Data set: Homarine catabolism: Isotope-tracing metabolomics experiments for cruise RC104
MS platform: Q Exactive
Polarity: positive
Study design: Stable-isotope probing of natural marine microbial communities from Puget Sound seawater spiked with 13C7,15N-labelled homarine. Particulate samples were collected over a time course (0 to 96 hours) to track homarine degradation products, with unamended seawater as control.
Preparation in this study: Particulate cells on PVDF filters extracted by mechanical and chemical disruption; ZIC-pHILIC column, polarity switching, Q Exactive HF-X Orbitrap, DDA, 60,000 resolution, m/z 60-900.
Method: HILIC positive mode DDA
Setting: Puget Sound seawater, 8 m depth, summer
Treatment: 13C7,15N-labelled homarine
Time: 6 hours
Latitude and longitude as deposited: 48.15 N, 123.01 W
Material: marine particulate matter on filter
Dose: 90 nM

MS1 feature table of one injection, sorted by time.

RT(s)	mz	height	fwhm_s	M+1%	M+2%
390	521.3581	9.4e3	47	-	-
390	168.1229	8.3e3	61	-	-
390	149.1162	7.9e3	19	-	-
390	138.0851	7.2e3	10	-	-
390	427.3891	7.2e3	17	-	-
390	493.3267	6.7e3	7	-	-
391	150.1123	8.8e3	24	-	-
391	310.9142	6.9e3	15	-	-
392	225.9367	2.6e4	29	-	-
392	73.0654	8.3e3	11	-	-
392	213.1014	7.2e3	24	-	-
392	228.2069	6.9e3	26	-	-
394	103.0506	1.1e4	19	-	-
394	197.1284	1.0e4	87	-	-
394	105.0700	8.6e3	36	-	-
394	367.3316	8.1e3	10	-	-
395	199.1077	2.4e4	27	-	-
395	352.0468	1.1e4	37	-	-
395	144.0807	1.0e4	30	-	-
395	241.9106	9.3e3	19	-	-
395	140.0818	8.7e3	21	-	-
395	211.1693	7.7e3	7	-	-
395	213.1466	7.1e3	13	-	-
395	184.0968	6.7e3	8	-	-
397	295.1644	8.7e3	15	-	-
397	113.0712	7.9e3	45	-	-
398	88.0510	1.6e4	18	-	-
398	187.1111	1.2e4	18	-	-
398	175.1398	9.9e3	18	-	-
398	296.0454	9.2e3	26	-	-
398	249.0126	8.8e3	26	-	-
399	162.0760	2.4e4	38	-	-
399	164.0351	1.9e4	22	-	-
399	156.9332	9.6e3	27	-	-
399	242.0442	9.4e3	29	-	-
399	282.0051	9.1e3	14	-	-
399	149.0597	8.3e3	26	-	-
401	103.0546	3.6e4	28	-	-
401	167.0833	1.6e4	21	-	-
401	180.9517	1.0e4	36	-	-
